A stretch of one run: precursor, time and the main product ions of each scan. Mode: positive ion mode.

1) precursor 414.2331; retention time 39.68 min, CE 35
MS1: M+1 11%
{396.1442, 1000}|{235.1043, 940}|{371.2167, 463}|{251.9775, 250}|{215.8508, 225}|{287.2577, 198}|{398.8990, 188}|{342.2732, 156}|{323.9828, 100}|{214.1738, 84}

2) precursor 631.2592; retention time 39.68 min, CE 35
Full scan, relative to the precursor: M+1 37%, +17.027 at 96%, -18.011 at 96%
{613.3557, 1000}|{499.0881, 759}|{455.3723, 642}|{182.0208, 270}|{469.0430, 213}|{313.9011, 192}|{198.0537, 181}|{614.3348, 181}|{594.7436, 181}|{570.2431, 137}

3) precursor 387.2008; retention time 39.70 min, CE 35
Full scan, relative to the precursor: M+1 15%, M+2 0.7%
{207.0464, 1000}|{224.7799, 271}|{368.8149, 190}|{329.9589, 137}|{309.1989, 110}|{327.2175, 86}|{285.2902, 75}|{192.9376, 71}|{165.0793, 69}|{214.9123, 58}

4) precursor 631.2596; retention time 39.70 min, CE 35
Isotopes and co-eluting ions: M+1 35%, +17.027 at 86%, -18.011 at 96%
{613.1747, 1000}|{499.1522, 653}|{455.2940, 369}|{182.0630, 303}|{498.3129, 220}|{577.3732, 180}|{314.2138, 172}|{614.1019, 156}|{315.2219, 154}|{597.1516, 144}

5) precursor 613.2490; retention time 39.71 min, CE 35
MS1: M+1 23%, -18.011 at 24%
{595.1461, 1000}|{354.1287, 526}|{483.1182, 353}|{437.2500, 309}|{465.2966, 222}|{451.1681, 215}|{275.0526, 159}|{419.0527, 147}|{577.1331, 116}|{311.2844, 106}

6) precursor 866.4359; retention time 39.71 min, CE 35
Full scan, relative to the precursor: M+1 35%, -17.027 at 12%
{848.0875, 1000}|{735.7311, 442}|{787.7969, 412}|{819.3824, 345}|{338.0833, 334}|{444.5402, 334}|{700.5521, 326}|{463.2894, 291}|{525.5177, 290}|{600.3690, 259}

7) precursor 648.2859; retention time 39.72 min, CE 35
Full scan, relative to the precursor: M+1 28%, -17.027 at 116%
{630.4608, 1000}|{613.3083, 402}|{472.1880, 385}|{561.2422, 320}|{392.7127, 271}|{515.9649, 262}|{410.6505, 251}|{486.3267, 250}|{354.2557, 217}|{628.2759, 194}

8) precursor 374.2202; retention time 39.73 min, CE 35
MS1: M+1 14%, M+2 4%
{331.0775, 1000}|{259.2196, 928}|{332.1888, 844}|{356.2395, 487}|{286.2633, 482}|{340.2090, 456}|{359.3188, 427}|{328.0009, 426}|{330.1990, 367}|{314.0142, 308}

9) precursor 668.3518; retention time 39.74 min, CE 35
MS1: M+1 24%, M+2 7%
{453.0070, 1000}|{614.8564, 217}|{411.2352, 59}|{234.9237, 51}|{278.9315, 41}|{287.1005, 33}|{579.1001, 31}|{191.0174, 30}|{288.1451, 22}

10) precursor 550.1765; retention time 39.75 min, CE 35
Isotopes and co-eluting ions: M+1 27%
{533.2285, 1000}|{301.0765, 552}|{407.0113, 214}|{388.9036, 180}|{338.8236, 179}|{424.8687, 153}|{302.0923, 135}|{230.9467, 112}|{496.8927, 93}|{321.0746, 76}

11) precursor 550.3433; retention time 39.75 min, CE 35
{533.1869, 1000}|{406.9311, 203}|{388.9305, 149}|{424.8562, 146}|{339.0419, 139}|{302.1225, 127}|{230.9973, 105}|{301.1255, 91}|{497.1959, 65}|{248.9482, 65}

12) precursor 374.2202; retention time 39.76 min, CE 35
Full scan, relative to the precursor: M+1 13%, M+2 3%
{347.2820, 1000}|{356.1505, 863}|{329.2017, 673}|{332.1078, 637}|{279.9412, 623}|{297.1998, 588}|{316.0296, 517}|{293.1944, 380}|{345.1666, 350}|{284.2598, 333}

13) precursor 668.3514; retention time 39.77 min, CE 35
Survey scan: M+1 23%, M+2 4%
{453.0868, 1000}|{614.9327, 279}|{410.9630, 86}|{234.9665, 52}|{287.1043, 37}|{278.9658, 35}|{190.9288, 33}|{579.1525, 31}|{288.1080, 26}

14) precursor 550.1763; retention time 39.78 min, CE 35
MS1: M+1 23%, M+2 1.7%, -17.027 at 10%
{533.1715, 1000}|{301.1349, 586}|{388.8955, 196}|{406.9767, 191}|{424.7628, 180}|{339.0576, 167}|{302.1730, 160}|{230.9481, 121}|{497.0536, 86}|{249.0308, 74}

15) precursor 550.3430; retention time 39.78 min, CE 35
{533.2608, 1000}|{389.0295, 165}|{407.1099, 158}|{424.8807, 141}|{338.9799, 129}|{302.1094, 118}|{230.9060, 102}|{301.1106, 93}|{248.8649, 78}|{496.9675, 70}

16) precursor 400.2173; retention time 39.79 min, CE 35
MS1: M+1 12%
{321.0758, 1000}|{339.0005, 111}|{338.2874, 21}|{232.9944, 21}|{385.2381, 20}

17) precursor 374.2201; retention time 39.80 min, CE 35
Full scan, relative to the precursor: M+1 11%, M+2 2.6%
{357.2434, 1000}|{297.0434, 658}|{339.1154, 503}|{343.0508, 412}|{315.3211, 314}|{333.2202, 289}|{212.9987, 231}|{317.0987, 229}|{252.9908, 219}|{339.9606, 209}

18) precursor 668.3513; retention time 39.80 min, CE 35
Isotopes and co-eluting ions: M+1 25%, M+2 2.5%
{454.0524, 1000}|{453.0819, 560}|{615.7974, 281}|{614.7621, 79}|{234.8639, 60}|{411.9787, 58}|{411.1182, 46}|{452.3798, 43}|{278.9582, 42}|{190.8828, 39}

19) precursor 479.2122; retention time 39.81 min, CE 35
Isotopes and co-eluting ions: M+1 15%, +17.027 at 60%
{317.1276, 1000}|{461.2916, 400}|{314.1022, 276}|{299.1035, 165}|{281.1529, 134}|{443.2498, 128}|{329.8757, 127}|{435.2594, 122}|{313.2821, 111}|{294.8993, 93}

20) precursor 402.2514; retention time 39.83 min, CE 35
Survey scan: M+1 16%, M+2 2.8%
{321.0588, 1000}|{338.8408, 118}

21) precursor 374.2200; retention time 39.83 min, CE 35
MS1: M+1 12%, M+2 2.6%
{357.3034, 1000}|{297.1162, 421}|{301.2816, 257}|{213.1656, 250}|{345.1873, 250}|{325.1542, 211}|{348.0398, 187}|{127.0587, 145}|{329.3947, 142}|{339.3064, 129}

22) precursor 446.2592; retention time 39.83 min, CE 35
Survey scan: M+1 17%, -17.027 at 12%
{429.1711, 1000}|{411.2284, 35}

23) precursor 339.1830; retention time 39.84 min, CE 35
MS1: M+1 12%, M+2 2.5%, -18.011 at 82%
{321.0987, 1000}|{311.2507, 491}|{321.9286, 362}|{315.9881, 226}|{177.1496, 167}|{324.2052, 126}|{302.9836, 124}|{329.8395, 94}|{195.1422, 93}|{295.1626, 90}

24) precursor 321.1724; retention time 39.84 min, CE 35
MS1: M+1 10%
{145.0359, 1000}|{232.9130, 660}|{189.1106, 385}|{147.0316, 264}|{190.9944, 191}|{235.0033, 124}|{276.9980, 106}|{102.9996, 88}|{303.0900, 70}|{279.0471, 21}

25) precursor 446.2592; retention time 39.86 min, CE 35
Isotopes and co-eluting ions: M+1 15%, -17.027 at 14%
{429.1796, 1000}|{411.1643, 45}

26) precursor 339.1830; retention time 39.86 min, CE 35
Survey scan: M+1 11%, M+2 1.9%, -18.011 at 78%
{321.1205, 1000}|{311.2625, 406}|{279.0844, 285}|{177.1811, 282}|{295.0237, 187}|{309.1025, 182}|{316.1049, 137}|{307.3185, 91}|{297.2577, 81}|{187.0553, 81}

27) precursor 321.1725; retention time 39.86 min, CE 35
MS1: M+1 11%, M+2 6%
{144.9428, 1000}|{233.1106, 484}|{189.0764, 318}|{147.0615, 194}|{191.0601, 167}|{103.0024, 116}|{235.0127, 101}|{277.0590, 92}|{303.1248, 84}

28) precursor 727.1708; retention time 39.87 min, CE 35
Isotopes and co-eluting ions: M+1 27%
{685.3193, 1000}|{319.1215, 507}|{711.3956, 435}|{318.1356, 394}|{317.2349, 385}|{566.6665, 316}|{567.3135, 255}|{480.7451, 219}|{606.0506, 199}|{648.3875, 158}

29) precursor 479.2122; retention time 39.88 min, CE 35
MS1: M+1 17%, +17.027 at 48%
{461.2865, 1000}|{317.1454, 651}|{314.1822, 348}|{281.0672, 249}|{435.1928, 227}|{329.3570, 160}|{298.9371, 154}|{347.0671, 123}|{332.2450, 116}|{185.0109, 101}

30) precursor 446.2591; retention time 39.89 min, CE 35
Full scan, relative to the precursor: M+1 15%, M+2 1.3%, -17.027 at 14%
{430.1722, 1000}|{429.3296, 190}|{412.2236, 39}

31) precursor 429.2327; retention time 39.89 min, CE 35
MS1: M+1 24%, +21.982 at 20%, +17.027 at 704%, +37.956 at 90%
{411.0984, 1000}|{383.0405, 792}|{235.0286, 750}|{323.0959, 704}|{190.8748, 419}|{207.0831, 374}|{367.3873, 335}|{341.0003, 320}|{177.0448, 271}|{146.9903, 253}

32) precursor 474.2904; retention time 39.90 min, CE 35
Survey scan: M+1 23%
{429.2440, 1000}|{411.1727, 94}|{323.0596, 56}|{235.0058, 55}|{279.1241, 34}|{383.1648, 29}|{177.0062, 21}

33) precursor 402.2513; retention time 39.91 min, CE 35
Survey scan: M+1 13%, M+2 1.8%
{322.0374, 1000}|{321.2108, 306}|{339.9035, 131}|{385.1553, 64}|{338.9821, 44}|{371.1229, 23}

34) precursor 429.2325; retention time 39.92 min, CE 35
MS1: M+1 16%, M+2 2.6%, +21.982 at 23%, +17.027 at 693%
{411.0967, 1000}|{235.0538, 689}|{323.1526, 562}|{133.0345, 506}|{279.1555, 482}|{177.0002, 437}|{383.2036, 406}|{190.9350, 394}|{341.1977, 249}|{147.0324, 225}

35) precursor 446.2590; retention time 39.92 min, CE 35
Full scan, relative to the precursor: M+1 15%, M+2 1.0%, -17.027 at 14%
{430.1121, 1000}|{412.2435, 38}

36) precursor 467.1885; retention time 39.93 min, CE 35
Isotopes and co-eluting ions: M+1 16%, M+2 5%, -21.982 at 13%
{409.1972, 1000}|{449.2904, 44}

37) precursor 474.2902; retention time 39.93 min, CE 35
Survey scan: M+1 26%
{429.1933, 1000}|{411.1275, 99}|{235.1044, 47}|{323.1428, 42}|{383.1332, 30}|{279.0924, 29}|{341.2075, 21}

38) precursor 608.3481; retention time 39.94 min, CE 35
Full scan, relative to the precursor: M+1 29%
{429.1436, 1000}|{265.0181, 25}|{385.2082, 25}|{341.1395, 21}|{309.0254, 20}

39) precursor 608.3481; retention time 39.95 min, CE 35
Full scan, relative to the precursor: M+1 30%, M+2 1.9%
{429.1633, 1000}|{341.2145, 29}|{385.1530, 21}

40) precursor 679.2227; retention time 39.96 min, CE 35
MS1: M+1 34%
{323.0931, 1000}|{311.2108, 641}|{341.0358, 261}|{291.1928, 184}|{661.3680, 178}|{279.0786, 153}|{660.3257, 140}|{251.2103, 101}|{455.0580, 52}|{263.1223, 51}

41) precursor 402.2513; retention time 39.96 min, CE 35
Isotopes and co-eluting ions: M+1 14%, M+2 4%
{321.8514, 1000}|{385.1128, 138}|{339.8973, 68}|{359.1859, 35}|{356.9907, 24}

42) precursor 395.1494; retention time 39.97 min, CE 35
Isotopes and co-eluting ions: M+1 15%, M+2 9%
{377.1991, 1000}|{388.6924, 35}|{147.0656, 31}|{385.0747, 21}|{269.1563, 21}|{333.3409, 20}

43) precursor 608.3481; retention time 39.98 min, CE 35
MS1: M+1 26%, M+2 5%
{430.1608, 1000}|{429.1502, 360}|{386.2128, 21}

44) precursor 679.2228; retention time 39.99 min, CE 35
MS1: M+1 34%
{323.1478, 1000}|{311.0732, 910}|{661.3129, 265}|{341.0432, 229}|{660.2408, 142}|{251.1592, 141}|{279.0924, 121}|{291.1548, 105}|{246.9299, 54}|{259.2369, 53}

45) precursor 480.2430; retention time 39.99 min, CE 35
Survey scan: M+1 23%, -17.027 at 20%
{462.1329, 1000}|{359.1484, 924}|{318.2684, 352}|{295.1256, 220}|{341.2106, 187}|{380.2504, 182}|{463.0864, 165}|{390.6767, 144}|{333.2096, 126}|{300.8797, 124}

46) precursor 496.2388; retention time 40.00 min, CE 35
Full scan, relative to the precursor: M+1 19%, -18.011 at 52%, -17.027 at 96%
{355.1528, 1000}|{373.0169, 789}|{478.2426, 765}|{478.9856, 326}|{334.1815, 314}|{343.0117, 267}|{460.3729, 245}|{316.1996, 239}|{442.4956, 195}|{309.1392, 187}

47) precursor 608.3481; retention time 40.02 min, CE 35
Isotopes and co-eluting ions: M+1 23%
{430.1813, 1000}|{429.3499, 596}|{386.0935, 22}|{342.2471, 22}

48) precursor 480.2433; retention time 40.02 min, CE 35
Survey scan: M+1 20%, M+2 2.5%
{379.7159, 1000}|{462.1938, 862}|{380.3924, 833}|{358.8710, 691}|{341.2584, 290}|{318.3469, 231}|{408.1302, 180}|{349.3177, 169}|{450.1523, 157}|{300.2220, 156}

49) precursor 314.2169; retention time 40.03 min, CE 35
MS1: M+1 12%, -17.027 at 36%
{297.0858, 1000}

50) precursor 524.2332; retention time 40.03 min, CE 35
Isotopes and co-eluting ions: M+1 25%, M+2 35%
{362.2468, 1000}|{506.1912, 551}|{151.0017, 403}|{507.2785, 309}|{488.3668, 233}|{515.1346, 223}|{363.3196, 194}|{482.0878, 169}|{370.1933, 161}|{338.6592, 135}

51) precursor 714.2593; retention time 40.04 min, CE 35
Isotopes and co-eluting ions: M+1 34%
{678.7690, 1000}|{311.2973, 541}|{323.0656, 394}|{341.0293, 337}|{696.1799, 91}|{279.0957, 65}|{695.3057, 49}|{537.9354, 47}|{340.3520, 37}|{428.9102, 37}

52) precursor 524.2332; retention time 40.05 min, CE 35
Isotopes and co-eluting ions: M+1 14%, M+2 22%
{506.0899, 1000}|{151.0538, 902}|{362.3547, 663}|{370.1042, 357}|{473.1298, 239}|{361.7043, 221}|{488.2786, 219}|{383.3026, 193}|{465.2978, 190}|{347.1159, 157}

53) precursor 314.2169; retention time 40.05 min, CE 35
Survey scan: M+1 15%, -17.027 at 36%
{297.0459, 1000}

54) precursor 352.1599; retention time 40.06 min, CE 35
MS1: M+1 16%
{334.3141, 1000}|{249.0207, 372}|{284.2374, 260}|{343.9711, 191}|{309.2892, 152}|{205.0170, 133}|{296.1051, 127}|{208.2308, 100}|{337.1415, 95}|{323.9344, 94}

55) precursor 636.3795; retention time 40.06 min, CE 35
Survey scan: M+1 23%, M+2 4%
{429.2615, 1000}|{341.0968, 55}|{220.9417, 37}|{265.0864, 33}|{385.1255, 30}|{618.2128, 30}

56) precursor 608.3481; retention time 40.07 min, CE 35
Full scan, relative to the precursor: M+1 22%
{431.1965, 1000}|{430.1718, 393}|{429.1548, 305}|{448.1552, 28}|{592.2693, 25}

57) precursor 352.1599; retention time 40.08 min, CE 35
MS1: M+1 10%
{334.2618, 1000}|{249.0567, 823}|{176.0989, 417}|{324.1092, 391}|{343.1516, 280}|{227.0871, 229}|{284.2220, 194}|{254.0854, 192}|{189.1252, 183}|{320.7012, 165}

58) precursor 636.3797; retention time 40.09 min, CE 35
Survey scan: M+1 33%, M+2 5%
{429.1334, 1000}|{341.1967, 46}|{385.1648, 38}|{221.0251, 27}|{618.3196, 21}|{264.8060, 20}

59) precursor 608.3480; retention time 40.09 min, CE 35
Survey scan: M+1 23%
{431.3078, 1000}|{430.4582, 684}|{429.2380, 372}|{592.2343, 41}|{387.0099, 35}|{342.1456, 31}|{264.9706, 30}|{521.7810, 23}

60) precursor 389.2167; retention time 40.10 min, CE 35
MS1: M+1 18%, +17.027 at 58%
{371.1485, 1000}|{380.3965, 438}|{226.9742, 380}|{357.1332, 356}|{209.1509, 248}|{188.9572, 225}|{298.8495, 182}|{356.2543, 181}|{328.3770, 181}|{321.1103, 163}

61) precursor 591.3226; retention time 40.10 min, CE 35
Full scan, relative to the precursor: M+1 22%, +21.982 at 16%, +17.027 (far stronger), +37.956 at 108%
{573.2271, 1000}|{275.1874, 731}|{582.3928, 261}|{547.1666, 220}|{429.2916, 165}|{459.3345, 161}|{419.3996, 151}|{310.0376, 122}|{257.1688, 115}|{303.1799, 111}

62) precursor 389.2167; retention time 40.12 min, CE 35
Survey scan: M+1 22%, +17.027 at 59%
{371.0877, 1000}|{357.2170, 318}|{344.3468, 294}|{345.3098, 221}|{222.1369, 220}|{347.0651, 203}|{201.1014, 184}|{343.1426, 149}|{302.9162, 143}|{379.8714, 132}

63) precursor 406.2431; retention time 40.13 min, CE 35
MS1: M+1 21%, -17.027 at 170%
{360.4218, 1000}|{317.0756, 628}|{345.1317, 601}|{379.2005, 573}|{258.1530, 554}|{388.3696, 543}|{387.6966, 455}|{391.1562, 380}|{125.1668, 369}|{240.2279, 359}

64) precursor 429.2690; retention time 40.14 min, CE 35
{411.0835, 1000}|{323.0331, 558}|{235.0432, 542}|{133.0739, 536}|{177.0419, 419}|{220.9428, 400}|{341.1142, 388}|{385.0655, 380}|{279.1216, 315}|{147.0706, 307}

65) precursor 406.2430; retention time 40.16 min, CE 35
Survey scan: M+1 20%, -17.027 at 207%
{388.1346, 1000}|{389.4101, 725}|{378.4104, 561}|{346.1811, 551}|{383.8426, 466}|{307.1795, 465}|{362.1805, 449}|{374.1385, 436}|{226.2688, 428}|{360.0487, 409}

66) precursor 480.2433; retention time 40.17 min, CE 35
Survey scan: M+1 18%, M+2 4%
{359.0357, 1000}|{464.2007, 444}|{341.0212, 303}|{301.9350, 181}|{235.0192, 163}|{445.8794, 149}|{465.0332, 118}|{452.0077, 96}|{446.7425, 91}|{311.2755, 90}

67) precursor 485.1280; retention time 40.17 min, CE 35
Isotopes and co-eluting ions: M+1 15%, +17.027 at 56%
{335.1190, 1000}|{467.2877, 779}|{323.1259, 392}|{341.1466, 195}|{333.1514, 183}|{466.6877, 169}|{295.1826, 130}|{277.0471, 109}|{235.1772, 97}|{217.1732, 96}

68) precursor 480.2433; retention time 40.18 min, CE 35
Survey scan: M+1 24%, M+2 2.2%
{359.1621, 1000}|{464.1146, 529}|{341.1032, 525}|{358.4145, 212}|{464.8913, 176}|{311.1714, 169}|{323.1788, 131}|{302.1273, 120}|{235.0498, 110}|{445.9883, 106}

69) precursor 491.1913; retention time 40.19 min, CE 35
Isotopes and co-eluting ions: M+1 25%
{473.2890, 1000}|{162.9760, 814}|{323.0976, 663}|{311.1143, 547}|{161.0154, 403}|{455.1669, 387}|{341.0376, 349}|{217.0435, 245}|{472.5692, 224}|{301.0801, 222}

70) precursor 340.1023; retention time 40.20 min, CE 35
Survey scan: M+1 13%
{207.0335, 1000}|{322.2747, 118}|{177.9957, 47}|{312.3370, 25}|{249.0451, 23}

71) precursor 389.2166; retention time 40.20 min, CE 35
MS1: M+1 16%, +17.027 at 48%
{372.0615, 1000}|{330.1671, 443}|{354.1727, 222}|{267.1208, 177}|{345.3955, 176}|{373.8635, 172}|{206.1821, 153}|{362.3300, 152}|{226.2772, 134}|{373.1706, 124}

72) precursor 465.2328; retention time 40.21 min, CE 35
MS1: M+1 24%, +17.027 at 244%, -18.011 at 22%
{447.2109, 1000}|{429.1358, 203}|{303.1622, 142}|{380.9254, 94}|{411.2593, 81}|{319.1573, 69}|{345.2287, 66}|{456.8128, 65}|{383.9846, 60}|{406.1543, 56}

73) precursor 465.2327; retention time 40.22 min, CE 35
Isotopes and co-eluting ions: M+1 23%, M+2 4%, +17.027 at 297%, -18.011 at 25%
{447.2894, 1000}|{303.2238, 256}|{381.2962, 155}|{383.9307, 82}|{429.0933, 78}|{411.2739, 46}|{319.2041, 42}|{332.8207, 37}|{296.3115, 36}|{327.3094, 36}

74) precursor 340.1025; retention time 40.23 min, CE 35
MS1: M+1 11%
{207.0874, 1000}|{322.1773, 79}|{321.1594, 43}|{330.7124, 28}|{278.1390, 25}|{177.8961, 24}|{312.2608, 24}|{249.0366, 22}

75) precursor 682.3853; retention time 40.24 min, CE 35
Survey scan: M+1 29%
{503.1448, 1000}|{664.2623, 285}|{429.1935, 195}|{544.1094, 103}|{646.1898, 101}|{628.0679, 45}|{663.6507, 37}|{476.1417, 33}|{543.2632, 27}|{410.8021, 22}

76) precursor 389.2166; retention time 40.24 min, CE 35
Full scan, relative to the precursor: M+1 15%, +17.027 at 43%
{372.3653, 1000}|{373.3193, 229}|{308.2397, 208}|{231.0516, 208}|{330.2283, 179}|{306.7603, 164}|{210.8615, 163}|{326.1347, 138}|{151.8165, 126}|{324.1978, 120}

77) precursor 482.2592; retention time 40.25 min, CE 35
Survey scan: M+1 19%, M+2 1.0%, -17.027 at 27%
{465.2359, 1000}|{447.2965, 433}|{321.1734, 43}|{303.1281, 21}

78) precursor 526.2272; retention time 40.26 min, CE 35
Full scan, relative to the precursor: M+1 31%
{490.7192, 1000}|{187.0658, 368}|{508.3312, 277}|{341.0652, 270}|{364.1976, 176}|{450.1519, 136}|{443.0364, 128}|{151.0584, 110}|{464.5566, 107}|{339.0546, 91}

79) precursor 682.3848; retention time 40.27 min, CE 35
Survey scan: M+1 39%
{503.1816, 1000}|{664.0574, 216}|{429.2319, 188}|{544.2101, 82}|{646.2028, 68}|{628.2101, 50}|{475.8962, 33}|{543.2864, 31}|{524.1918, 22}

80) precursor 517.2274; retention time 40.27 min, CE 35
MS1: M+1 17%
{385.1791, 1000}|{223.0783, 406}|{205.1415, 45}|{473.2857, 24}|{499.2242, 22}

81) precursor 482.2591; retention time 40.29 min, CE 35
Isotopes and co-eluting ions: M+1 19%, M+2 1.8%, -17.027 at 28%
{465.2516, 1000}|{447.2019, 392}|{321.1625, 45}

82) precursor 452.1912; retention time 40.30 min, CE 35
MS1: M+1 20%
{288.0897, 1000}|{270.2025, 330}|{144.0163, 107}|{393.2307, 68}|{408.2702, 62}|{306.2165, 59}|{390.2113, 36}|{252.1961, 26}

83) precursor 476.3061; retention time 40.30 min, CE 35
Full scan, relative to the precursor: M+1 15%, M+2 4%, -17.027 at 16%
{459.3127, 1000}|{458.7097, 105}

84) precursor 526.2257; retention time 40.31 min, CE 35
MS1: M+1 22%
{364.2382, 1000}|{508.1830, 969}|{491.0541, 949}|{490.4100, 866}|{341.1553, 512}|{473.0372, 434}|{168.8728, 323}|{482.0042, 299}|{315.3131, 275}|{311.0402, 217}

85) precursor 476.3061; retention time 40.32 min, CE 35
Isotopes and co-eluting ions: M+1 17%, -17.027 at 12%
{459.1964, 1000}

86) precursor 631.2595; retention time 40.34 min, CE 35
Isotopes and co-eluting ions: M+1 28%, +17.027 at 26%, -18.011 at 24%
{613.1988, 1000}|{455.1033, 490}|{550.4946, 274}|{420.8447, 215}|{469.3239, 182}|{587.3430, 181}|{395.2695, 158}|{584.2337, 157}|{553.8535, 150}|{410.9933, 135}

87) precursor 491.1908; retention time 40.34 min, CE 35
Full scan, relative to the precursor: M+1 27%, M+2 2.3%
{474.3234, 1000}|{456.3990, 383}|{363.1649, 234}|{312.2639, 229}|{330.0944, 219}|{439.3177, 200}|{163.0992, 179}|{473.7136, 174}|{161.0146, 171}|{324.2445, 157}

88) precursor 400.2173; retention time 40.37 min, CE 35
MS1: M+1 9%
{382.3555, 1000}|{363.8324, 664}|{372.1637, 437}|{328.3373, 242}|{385.1413, 235}|{302.0653, 200}|{294.9378, 190}|{231.1419, 184}|{247.1218, 156}|{357.2059, 142}

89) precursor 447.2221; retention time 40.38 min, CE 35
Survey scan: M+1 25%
{430.2016, 1000}|{429.2632, 238}|{285.1953, 106}|{381.2622, 87}|{412.1231, 74}|{315.1338, 67}|{400.9834, 40}|{438.4570, 36}|{419.2935, 36}|{272.1872, 33}

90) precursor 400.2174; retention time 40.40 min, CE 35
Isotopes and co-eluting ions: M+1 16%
{382.2147, 1000}|{371.3471, 888}|{293.9326, 776}|{359.2762, 672}|{345.1039, 571}|{391.1837, 562}|{362.1714, 526}|{341.1134, 489}|{191.0129, 469}|{355.9655, 399}

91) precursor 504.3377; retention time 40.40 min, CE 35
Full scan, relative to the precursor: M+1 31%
{459.1604, 1000}|{177.0752, 48}|{371.3057, 35}|{265.0125, 30}|{415.2743, 29}|{220.9702, 26}|{309.1605, 26}|{441.1476, 21}|{353.2533, 21}

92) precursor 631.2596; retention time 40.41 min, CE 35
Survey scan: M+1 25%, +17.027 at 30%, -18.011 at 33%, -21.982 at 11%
{613.2287, 1000}|{455.3441, 135}|{564.9364, 115}|{587.3748, 110}|{469.3691, 68}|{516.5392, 65}|{595.3793, 52}|{508.3297, 48}|{615.2864, 44}|{477.4050, 42}

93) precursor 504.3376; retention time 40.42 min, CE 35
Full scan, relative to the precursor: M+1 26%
{459.2354, 1000}|{177.0712, 41}|{221.0660, 31}|{415.1872, 31}|{371.1689, 29}|{265.0605, 26}|{309.0503, 24}

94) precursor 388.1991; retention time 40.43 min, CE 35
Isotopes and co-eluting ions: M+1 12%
{370.1551, 1000}|{371.1160, 902}|{226.0866, 726}|{311.1184, 710}|{378.8661, 571}|{344.3086, 537}|{346.1042, 440}|{329.3526, 428}|{373.4027, 352}|{272.1114, 297}

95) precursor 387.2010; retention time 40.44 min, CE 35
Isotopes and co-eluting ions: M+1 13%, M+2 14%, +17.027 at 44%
{369.1053, 1000}|{351.3552, 514}|{225.1656, 338}|{340.6973, 333}|{359.4064, 327}|{369.9545, 322}|{357.2419, 293}|{327.2433, 287}|{207.1415, 270}|{212.0129, 247}

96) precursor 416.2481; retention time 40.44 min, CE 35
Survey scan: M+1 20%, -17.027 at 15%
{216.0358, 1000}|{399.2200, 599}|{398.3279, 560}|{335.1782, 197}|{381.1434, 138}|{372.1525, 107}|{159.0145, 88}|{286.8826, 85}|{356.1521, 81}|{248.0695, 58}

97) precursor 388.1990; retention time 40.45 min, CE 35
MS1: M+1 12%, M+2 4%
{370.1523, 1000}|{360.2052, 430}|{329.1224, 360}|{371.2823, 328}|{208.2075, 276}|{181.0598, 189}|{328.2595, 172}|{359.2159, 146}|{306.8409, 143}|{270.2469, 141}

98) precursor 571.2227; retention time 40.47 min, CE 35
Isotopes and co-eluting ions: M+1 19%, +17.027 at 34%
{424.7979, 1000}|{553.2236, 704}|{450.2459, 512}|{449.3160, 406}|{406.7957, 401}|{552.1181, 212}|{535.3100, 184}|{395.1215, 163}|{248.8426, 144}|{391.1492, 131}

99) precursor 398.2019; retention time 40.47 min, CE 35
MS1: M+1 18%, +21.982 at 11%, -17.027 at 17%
{380.1960, 1000}|{354.2368, 735}|{341.9819, 339}|{225.0334, 266}|{369.2443, 188}|{371.0009, 177}|{352.1707, 152}|{235.1749, 147}|{271.3256, 98}|{384.1169, 97}

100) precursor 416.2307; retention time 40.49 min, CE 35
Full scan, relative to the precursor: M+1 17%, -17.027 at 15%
{335.1404, 1000}|{399.1695, 519}|{352.9522, 364}|{216.1846, 213}|{398.3229, 109}|{381.1215, 64}|{352.2545, 52}|{397.2992, 29}

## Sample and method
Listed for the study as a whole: Petroselinum crispum, blank sample
MS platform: LTQ-FT (Thermo Fisher Scientific)
Sample: tissue: shoot; cultivar: Paramount; organism: Petroselinum crispum; treatment: greenhouse grown, 34S labeled
Data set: LC-MS analysis of parsley
Accession: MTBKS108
